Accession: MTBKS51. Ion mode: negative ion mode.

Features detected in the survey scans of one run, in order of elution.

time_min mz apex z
2.18 101.940 6.1e0 -
2.20 161.045 2.6e1 -
2.20 396.034 2.3e1 -
2.20 122.023 1.2e1 -
2.21 161.048 3.0e1 -
2.21 447.988 1.7e1 -
2.22 521.176 2.5e1 -
2.22 401.989 2.0e1 -
2.22 665.053 9.1e0 -
2.22 217.873 5.1e0 -
2.22 174.886 4.1e0 -
2.23 612.152 2.0e1 -
2.24 156.896 7.1e0 -
2.24 178.977 4.1e0 -
2.26 116.929 3.6e1 -
2.27 510.050 6.2e0 -
2.27 118.995 4.1e0 -
2.27 162.897 1.1e1 -
2.28 363.049 1.1e1 -
2.29 777.226 1.8e1 -
2.29 115.922 7.6e0 -
2.30 1561.512 8.2e0 -
2.32 590.029 3.0e1 -
2.32 1086.333 1.5e1 -
2.32 183.015 1.5e1 -
2.32 118.993 1.0e1 -
2.32 1241.395 5.1e0 -
2.33 562.121 2.2e1 -
2.33 113.026 8.1e0 -
2.33 266.105 4.1e0 -
2.35 116.926 2.7e1 -
2.38 146.937 9.1e0 -
2.38 162.986 6.5e0 -
2.38 562.989 3.7e1 -
2.38 174.874 7.1e0 -
2.39 467.073 3.5e1 -
2.40 368.983 1.9e1 -
2.41 180.068 3.7e1 -
2.41 509.055 2.0e1 -
2.42 183.021 1.6e1 -
2.44 341.090 3.4e1 -
2.44 115.924 1.1e1 -
2.44 613.144 5.1e0 -
2.44 117.929 8.5e0 -
2.46 612.143 1.1e1 -
2.47 388.012 1.9e1 -
2.47 100.934 5.1e0 -
2.48 116.928 2.9e1 -
2.49 335.141 1.0e1 -
2.50 173.866 8.1e0 -
2.50 101.943 3.0e0 -
2.51 113.023 5.1e0 -
2.52 117.930 8.1e0 -
2.52 159.893 6.1e0 -
2.53 161.048 1.6e1 -
2.54 103.921 1.3e1 -
2.54 190.930 6.1e0 -
2.54 428.000 5.1e0 -
2.56 122.024 2.9e1 -
2.56 520.922 5.1e0 -
2.56 114.051 4.1e0 -
2.57 176.037 2.0e1 -
2.58 378.991 1.3e1 -
2.59 458.943 1.8e1 -
2.60 389.016 1.8e1 -
2.61 434.006 2.2e1 -
2.63 102.949 2.2e1 -
2.63 183.015 1.6e1 -
2.63 146.939 1.0e1 -
2.63 115.920 8.1e0 -
2.63 174.877 7.6e0 -
2.64 156.069 2.3e1 -
2.65 114.056 2.5e1 -
2.67 641.094 1.5e1 -
2.67 101.025 1.3e1 -
2.68 307.012 2.4e1 -
2.68 133.052 9.1e0 -
2.68 467.017 9.1e0 -
2.69 611.147 2.6e1 -
2.71 421.140 3.3e1 -
2.71 145.926 6.1e0 -
2.71 151.926 4.1e0 -
2.72 665.097 5.1e0 -
2.73 134.989 7.1e0 -
2.73 161.038 3.0e0 -
2.74 620.016 9.1e0 -
2.74 160.894 6.4e0 -
2.77 236.972 1.7e1 -
2.77 183.015 1.0e1 -
2.77 239.966 4.1e0 -
2.78 116.928 3.3e1 -
2.79 514.213 3.2e1 -
2.80 102.954 1.4e1 -
2.81 164.894 4.1e0 -
2.81 159.893 4.1e0 -
2.82 117.927 6.1e0 -
2.82 118.992 4.1e0 -
2.83 146.937 1.1e1 -
2.83 1100.351 3.0e0 -
2.85 727.205 9.1e0 -
2.86 558.037 2.0e1 -
2.86 891.084 1.7e1 -
2.86 629.966 1.2e1 -
2.87 115.919 8.1e0 -
2.88 476.086 1.7e1 -
2.88 152.897 1.6e1 -
2.88 315.068 2.9e1 -
2.88 536.001 9.1e0 -
2.88 160.891 5.1e0 -
2.88 162.900 5.1e0 -
2.88 173.865 4.1e0 -
2.89 134.987 1.2e1 -
2.89 178.978 6.1e0 -
2.92 548.997 3.0e0 -
2.93 195.910 4.1e0 -
2.93 178.973 1.0e1 -
2.94 432.100 3.5e1 -
2.94 196.888 5.1e0 -
2.94 953.308 2.0e0 -
2.95 1013.240 1.3e1 -
2.95 565.077 7.1e0 -
2.96 386.092 1.0e1 -
2.97 611.149 1.8e1 -
2.99 117.932 1.4e1 -
2.99 158.974 1.9e1 -
2.99 101.941 4.1e0 -
2.99 164.891 3.0e0 -
2.99 769.153 2.0e0 -
3.01 1154.421 1.0e1 -
3.01 100.932 5.1e0 -
3.02 161.083 7.1e0 -
3.03 162.894 1.0e1 -
3.04 517.163 3.4e1 -
3.04 118.999 4.1e0 -
3.05 103.922 1.4e1 -
3.05 206.977 1.2e1 -
3.05 156.891 4.1e0 -
3.05 104.931 3.0e0 -
3.05 376.027 3.0e0 -
3.06 102.949 1.9e1 -
3.06 134.987 1.1e1 -
3.07 142.949 2.0e0 -
3.08 115.920 1.1e1 -
3.08 162.978 8.1e0 -
3.08 499.153 4.1e0 -
3.12 306.072 2.5e1 -
3.12 115.918 8.0e0 -
3.13 534.957 1.7e1 -
3.13 172.874 3.7e0 -
3.15 607.002 8.1e0 -
3.15 174.876 5.1e0 -
3.16 325.137 1.8e1 -
3.17 173.877 8.9e0 -
3.17 101.025 8.1e0 -
3.18 479.017 8.1e0 -
3.19 1473.515 2.1e1 -
3.20 611.150 1.5e1 -
3.21 108.021 2.8e1 -
3.21 388.006 3.0e0 -
3.22 117.057 2.1e1 -
3.22 611.135 1.4e1 -
3.22 117.938 7.1e0 -
3.23 146.937 9.1e0 -
3.25 152.905 6.1e0 -
3.29 102.952 2.0e1 -
3.29 118.997 5.4e0 -
3.31 183.009 8.1e0 -
3.31 100.932 6.8e0 -
3.31 102.948 2.1e1 -
3.32 162.903 5.1e0 -
3.33 137.011 3.7e1 -
3.34 229.020 7.4e0 -
3.37 494.606 3.0e1 -
3.37 1505.278 2.6e1 -
3.37 1517.311 2.5e1 -
3.37 498.114 1.9e1 -
3.38 179.882 3.3e1 -
3.39 478.089 3.7e1 -
3.39 1983.323 3.6e1 -
3.39 748.116 3.1e1 -
3.39 241.007 2.7e1 -
3.40 115.919 1.9e1 -
3.42 547.980 2.8e1 -
3.42 495.332 1.0e1 -
3.42 502.977 2.3e1 -
3.43 299.081 2.4e1 -
3.43 499.959 1.6e1 -
3.44 530.033 2.8e1 -
3.44 429.116 1.4e1 -
3.45 417.104 2.8e1 -
3.45 611.142 9.2e0 -
3.45 100.931 6.8e0 -
3.46 183.016 1.2e1 -
3.47 1056.348 8.5e0 -
3.47 146.939 8.1e0 -
3.48 551.172 3.2e1 -
3.51 496.100 1.9e1 -
3.51 152.897 1.0e1 -
3.52 196.877 4.1e0 -
3.53 496.086 1.3e1 -
3.53 115.923 1.3e1 -
3.53 104.930 4.1e0 -
3.54 146.944 9.3e0 -
3.54 134.990 8.1e0 -
3.54 528.066 7.1e0 -
3.55 293.121 3.3e1 -
3.55 626.149 1.8e1 -
3.55 484.048 3.0e0 -
3.56 1128.349 4.1e0 -
3.59 784.147 3.0e1 -
3.59 495.095 2.0e1 -
3.59 102.949 1.8e1 -
3.60 162.987 1.0e1 -
3.61 428.113 6.1e0 -
3.64 1537.032 9.1e0 -
3.64 112.984 8.1e0 -
3.64 352.865 6.1e0 -
3.64 159.899 4.1e0 -
3.64 183.017 1.5e1 -
3.65 117.926 6.7e0 -
3.65 464.056 6.1e0 -
3.65 105.934 4.1e0 -
3.68 162.889 5.1e0 -
3.69 784.150 1.7e1 -
3.70 134.991 1.0e1 -
3.70 152.897 8.1e0 -
3.70 103.922 1.3e1 -
3.72 172.095 1.4e1 -
3.74 173.871 9.8e0 -
3.74 830.087 7.1e0 -
3.74 851.234 4.1e0 -
3.75 841.135 3.0e1 -
3.75 174.880 1.1e1 -
3.76 359.011 3.1e1 -
3.76 101.027 1.2e1 -
3.76 134.986 7.1e0 -
3.77 161.046 2.5e1 -
3.77 102.950 2.0e1 -
3.77 537.035 5.1e0 -
3.79 162.982 1.0e1 -
3.80 112.983 6.1e0 -
3.81 327.123 1.8e1 -
3.81 306.076 1.7e1 -
3.81 650.093 3.3e1 -
3.83 922.121 3.2e1 -
3.83 537.010 2.8e1 -
3.83 511.977 2.0e1 -
3.83 193.050 1.8e1 -
3.83 428.103 1.4e1 -
3.83 584.962 1.2e1 -
3.84 493.111 3.0e1 -
3.84 520.007 2.6e1 -
3.84 808.228 1.3e1 -
3.85 527.027 3.0e1 -
3.85 646.965 2.9e1 -
3.85 306.080 2.7e1 -
3.85 439.028 2.3e1 -
3.85 509.972 2.3e1 -
3.85 206.969 7.1e0 -
3.86 539.017 1.6e1 -
3.89 394.007 2.7e1 -
3.90 537.193 1.5e1 -
3.90 347.994 1.4e1 -
3.91 762.056 2.2e1 -
3.92 876.170 2.8e1 -
3.92 857.148 8.1e0 -
3.92 499.048 3.7e1 -
3.92 476.056 3.4e1 -
3.92 575.027 2.1e1 -
3.92 565.038 1.7e1 -
3.92 598.990 1.6e1 -
3.93 1009.055 3.7e1 -
3.93 526.064 2.4e1 -
3.93 625.947 1.7e1 -
3.93 627.940 1.6e1 -
3.93 515.013 1.4e1 -
3.93 476.519 1.3e1 -
3.95 720.093 8.1e0 -
3.96 193.054 3.5e1 -
3.96 195.064 2.0e1 -
3.97 428.120 6.1e0 -
3.98 535.985 2.7e1 -
3.98 537.965 1.2e1 -
3.98 117.931 1.0e1 -
4.00 325.095 3.4e1 -
4.00 209.043 2.3e1 -
4.00 727.233 1.5e1 -
4.00 115.922 1.4e1 -
4.00 770.210 1.1e1 -
4.01 769.220 3.3e1 -
4.01 721.134 9.4e0 -
4.02 447.059 1.9e1 -
4.03 879.312 2.6e1 -
4.03 494.100 2.6e1 1
4.03 829.316 2.1e1 -
4.03 195.064 3.6e1 -
4.03 976.378 2.0e1 -
4.03 651.092 1.7e1 -
4.03 748.253 1.3e1 -
4.03 959.310 6.1e0 -
4.04 103.918 1.3e1 -
4.04 785.156 9.1e0 -
4.06 811.307 1.7e1 -
4.06 462.144 1.3e1 -
4.06 146.940 1.1e1 -
4.08 134.990 1.6e1 -
4.08 381.085 9.1e0 -
4.08 118.935 4.9e0 -
4.09 756.214 2.3e1 -
4.10 101.938 6.1e0 -
4.11 361.148 1.0e1 -
4.13 162.983 9.7e0 -
4.13 205.051 9.1e0 -
4.14 115.919 1.3e1 -
4.14 667.189 3.2e1 -
4.14 552.182 1.0e1 -
4.14 118.992 7.9e0 -
4.14 172.871 5.1e0 -
4.15 546.112 7.1e0 -
4.16 513.053 2.8e1 -
4.17 624.197 8.1e0 -
4.17 100.932 6.1e0 -
4.18 231.069 6.1e0 -
4.18 663.178 3.0e0 -
4.19 164.050 1.4e1 -
4.19 390.131 8.1e0 -
4.20 770.216 2.4e1 -
4.20 779.269 1.3e1 -
4.21 871.250 5.1e0 -
4.22 136.865 5.1e0 -
4.23 301.118 9.1e0 -
4.23 262.860 5.1e0 -
4.24 102.948 2.3e1 -
4.25 100.934 7.1e0 -
4.25 681.116 1.2e1 -
4.25 112.983 6.1e0 -
4.26 447.082 3.7e1 -
4.26 262.076 1.7e1 -
4.26 183.016 1.2e1 -
4.26 651.084 8.1e0 -
4.27 649.073 1.8e1 -
4.27 324.105 1.0e1 -
4.27 478.088 8.1e0 -
4.28 101.022 2.9e1 -
4.28 160.038 1.8e1 -
4.28 761.094 5.1e0 -
4.29 1250.318 2.1e1 -
4.29 161.044 2.1e1 -
4.29 879.302 4.1e0 -
4.30 662.197 2.7e1 -
4.30 944.350 5.1e0 -
4.33 267.089 1.6e1 -
4.34 519.164 1.0e1 -
4.35 152.905 8.1e0 -
4.35 991.379 4.1e0 -
4.36 645.300 1.4e1 -
4.36 134.988 1.1e1 -
4.36 838.140 5.1e0 -
4.36 894.282 5.1e0 -
4.37 206.976 1.8e1 -
4.38 494.089 2.5e1 -
4.38 178.975 1.1e1 -
4.38 863.269 7.1e0 -
4.38 105.934 4.1e0 -
4.39 431.190 3.7e1 -
4.39 179.054 1.3e1 -
4.39 469.755 4.1e0 -
4.40 483.104 8.1e0 -
4.41 361.165 1.9e1 -
4.41 183.015 1.4e1 -
4.41 449.156 9.8e0 -
4.41 161.045 6.7e0 -
4.42 115.919 1.3e1 -
4.43 359.146 3.7e1 -
4.43 492.108 2.8e1 -
4.43 784.138 5.1e0 -
4.43 136.907 3.0e0 -
4.44 777.247 2.4e1 -
4.44 162.981 1.2e1 -
4.44 621.122 9.6e0 -
4.45 427.193 1.6e1 -
4.45 150.914 6.1e0 -
4.46 419.130 2.3e1 -
4.46 102.947 2.3e1 -
4.46 634.254 1.2e1 -
4.46 173.865 8.8e0 -
4.48 829.317 3.6e1 -
4.48 145.930 9.2e0 -
4.52 1025.280 3.6e1 -
4.52 331.026 2.9e1 -
4.52 445.046 2.6e1 -
4.52 1012.052 2.1e1 -
4.52 625.963 1.6e1 -
4.52 545.049 3.1e1 -
4.52 511.059 2.9e1 -
4.52 152.896 2.8e1 -
4.52 226.878 2.5e1 -
4.52 115.919 2.2e1 -
4.52 358.028 1.7e1 -
4.53 547.023 3.3e1 -
